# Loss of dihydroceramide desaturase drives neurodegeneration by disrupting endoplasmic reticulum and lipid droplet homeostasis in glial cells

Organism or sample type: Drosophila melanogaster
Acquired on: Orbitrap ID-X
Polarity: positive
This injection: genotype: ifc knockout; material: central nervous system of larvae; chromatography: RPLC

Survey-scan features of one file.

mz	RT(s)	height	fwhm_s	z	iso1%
806.723	1366	5.5e4	11	-	-
834.754	1366	4.1e4	13	1	60
896.770	1367	4.9e4	5	1	71
700.627	1370	5.2e4	5	1	62
728.658	1370	6.4e4	4	1	47
1160.323	1376	1.6e5	5	1	38
769.710	1376	4.0e4	6	1	40
768.707	1378	7.8e4	6	-	-
864.801	1378	1.9e5	4	1	65
799.679	1378	1.8e5	5	1	59
878.817	1378	1.3e5	4	1	64
826.698	1379	2.0e5	5	1	35
904.832	1380	2.8e5	5	1	61
861.766	1380	5.3e4	5	1	56
841.668	1380	7.0e4	5	-	-
930.848	1382	2.4e5	6	1	65
867.683	1382	7.4e4	5	1	52
887.781	1382	5.6e4	5	1	44
942.848	1385	1.0e5	6	1	64
956.864	1385	7.2e4	7	1	72
877.725	1386	9.7e4	6	1	59
782.723	1389	4.5e4	9	-	-
898.786	1389	1.4e5	6	1	70
253.239	1389	4.3e4	42	-	-
926.817	1390	1.1e5	5	1	66
808.739	1391	6.0e4	11	-	-
834.754	1392	6.2e4	10	-	-
836.769	1393	5.6e4	9	1	61
862.785	1394	4.4e4	11	-	-
513.843	1398	4.5e4	5	-	-
796.739	1402	8.7e4	10	1	55
827.710	1403	1.1e5	5	1	61
906.848	1403	8.9e4	5	1	68
892.832	1403	1.4e5	5	1	75
853.725	1404	2.5e5	5	1	61
932.864	1405	2.1e5	5	1	79
869.699	1405	5.6e4	4	1	59
944.864	1406	1.8e5	5	1	71
958.879	1406	1.3e5	5	1	63
879.741	1407	1.8e5	6	1	65
900.801	1408	1.8e5	5	1	78
946.870	1408	4.6e4	5	-	-
513.843	1408	8.4e4	2	-	-
905.756	1408	3.9e4	4	1	60
928.832	1409	1.3e5	5	1	71
838.785	1413	5.6e4	9	1	81
836.770	1413	5.4e4	11	1	62
810.754	1414	7.4e4	8	1	64
513.843	1414	8.7e4	4	-	-
1391.397	1419	2.5e5	5	-	-
850.785	1425	1.9e5	5	1	56
824.770	1425	1.2e5	9	1	60
920.864	1425	5.4e4	4	1	71
894.848	1425	3.9e4	5	1	64
960.895	1425	5.5e4	5	1	66
855.741	1425	4.0e4	4	1	59
904.832	1425	2.5e5	5	1	65
946.879	1425	7.7e4	5	1	67
881.756	1425	7.0e4	5	1	67
902.817	1426	1.9e5	5	1	72
931.851	1426	1.0e5	5	1	32
972.895	1426	5.3e4	5	-	-
930.848	1427	1.5e5	5	-	-
573.900	1429	3.9e4	9	-	-
1465.415	1430	1.5e5	6	1	134
513.843	1430	9.8e4	5	-	-
866.816	1433	3.9e4	7	1	59
838.785	1434	4.2e4	10	-	-
261.131	1435	4.1e4	8	-	-
481.889	1436	5.5e4	2	-	-
513.843	1441	8.4e4	6	-	-
481.889	1442	4.4e4	5	-	-
852.801	1443	9.1e4	6	1	68
880.832	1444	6.6e4	6	1	61
878.817	1444	5.1e4	6	1	59
904.832	1444	4.1e4	7	1	84
906.847	1444	3.9e4	6	1	79
225.209	1448	4.4e4	11	-	-
225.209	1458	4.1e4	8	-	-
880.832	1460	6.3e4	5	1	60
908.863	1461	4.8e4	6	1	67
225.209	1462	4.6e4	3	-	-
908.864	1475	4.8e4	6	-	-
225.209	1477	5.9e4	22	-	-
513.843	1485	4.1e4	2	-	-
430.364	1485	4.3e4	2	-	-
778.590	1501	4.7e4	2	-	-
890.890	1508	3.9e4	4	-	-
744.453	1511	2.5e5	2	-	-
656.400	1511	1.9e5	2	-	-
778.590	1511	1.5e5	2	1	53
837.597	1511	1.1e5	2	-	-
964.584	1511	9.0e4	2	-	-
717.440	1511	8.4e4	2	1	21
701.430	1511	8.3e4	2	-	-
776.473	1511	8.1e4	2	-	-
615.487	1511	7.9e4	2	-	-
688.521	1511	7.8e4	2	-	-
546.400	1511	6.9e4	2	1	31
732.447	1511	6.7e4	2	1	50
673.414	1511	6.6e4	2	-	-
925.650	1511	6.6e4	2	1	29
497.424	1511	6.5e4	2	-	-
904.693	1511	6.5e4	2	1	43
855.587	1511	6.4e4	2	-	-
557.445	1511	6.3e4	2	-	-
921.561	1511	6.2e4	2	-	-
860.667	1511	5.7e4	2	1	35
513.419	1511	5.6e4	3	-	-
659.514	1511	5.5e4	2	-	-
608.385	1511	5.5e4	2	-	-
679.482	1511	5.4e4	2	-	-
371.228	1511	5.3e4	2	-	-
1056.725	1511	5.2e4	2	1	41
601.471	1511	5.2e4	2	-	-
1128.682	1511	5.1e4	2	-	-
541.451	1511	5.1e4	2	-	-
1085.659	1511	5.0e4	2	-	-
899.613	1511	5.0e4	2	-	-
943.639	1511	5.0e4	2	-	-
716.552	1511	5.0e4	2	-	-
986.661	1511	4.9e4	2	-	-
969.675	1511	4.9e4	2	-	-
772.614	1511	4.7e4	2	-	-
707.491	1511	4.7e4	2	-	-
688.421	1511	4.7e4	2	-	-
584.358	1511	4.5e4	2	-	-
566.570	1511	4.4e4	2	-	-
645.498	1511	4.2e4	2	-	-
439.382	1511	4.1e4	2	-	-
728.588	1511	4.1e4	2	-	-
595.372	1511	4.1e4	2	-	-
379.305	1511	4.0e4	2	-	-
1100.751	1511	3.9e4	2	-	-
982.600	1511	3.9e4	2	-	-
656.401	1523	2.8e5	2	1	36
438.379	1523	2.7e5	2	1	26
540.447	1523	2.7e5	2	1	31
550.629	1523	2.6e5	2	1	44
766.531	1523	2.6e5	2	1	46
658.510	1523	2.6e5	2	1	31
810.558	1523	2.5e5	2	1	49
600.468	1523	2.5e5	2	1	33
678.479	1523	2.4e5	2	1	37
876.532	1523	2.4e5	2	1	45
584.473	1523	2.3e5	2	1	31
778.590	1523	2.3e5	2	1	56
612.374	1523	2.3e5	2	1	35
672.411	1523	2.3e5	2	1	38
924.647	1523	2.3e5	2	1	51
666.687	1523	2.3e5	2	1	44
634.453	1523	2.2e5	2	1	33
638.656	1523	2.2e5	2	-	-
1024.620	1523	2.2e5	2	1	59
854.584	1523	2.1e5	2	1	50
908.552	1523	2.1e5	2	1	59
952.578	1523	2.0e5	2	1	60
820.500	1523	2.0e5	2	1	56
864.526	1523	1.9e5	2	1	51
628.500	1523	1.9e5	2	1	35
644.495	1523	1.9e5	2	1	35
920.558	1523	1.9e5	2	1	51
452.395	1523	1.9e5	2	1	26
537.536	1523	1.8e5	2	1	33
702.536	1523	1.8e5	2	1	37
543.342	1523	1.8e5	2	1	32
898.610	1523	1.7e5	2	1	46
996.604	1523	1.7e5	2	1	58
565.567	1523	1.7e5	2	1	39
968.673	1523	1.6e5	2	1	54
590.426	1523	1.6e5	2	1	32
476.307	1523	1.6e5	2	1	24
776.473	1523	1.6e5	2	1	46
568.348	1523	1.5e5	2	1	33
1040.631	1523	1.5e5	2	1	60
432.280	1523	1.4e5	2	1	25
942.636	1523	1.4e5	2	1	60
672.526	1523	1.3e5	2	1	36
520.333	1523	1.3e5	2	1	18
298.347	1523	1.3e5	2	1	19
1068.646	1523	1.3e5	2	1	69
485.290	1523	1.3e5	2	1	33
688.521	1523	1.3e5	2	1	38
628.385	1523	1.2e5	2	1	45
360.363	1523	1.2e5	2	1	22
964.584	1523	1.2e5	2	1	59
1112.672	1523	1.1e5	2	1	59
546.400	1523	1.1e5	2	1	29
473.265	1523	1.1e5	2	1	25
564.359	1523	1.0e5	2	-	-
732.447	1523	1.0e5	2	1	54
1012.699	1523	1.0e5	2	1	50
1084.656	1523	1.0e5	2	1	66
736.543	1523	1.0e5	2	1	59
860.667	1523	9.8e4	2	1	44
746.563	1523	9.7e4	2	1	40
904.693	1523	9.5e4	2	1	49
652.412	1523	9.0e4	2	-	-
986.662	1523	8.9e4	2	1	61
584.358	1523	8.9e4	2	-	-
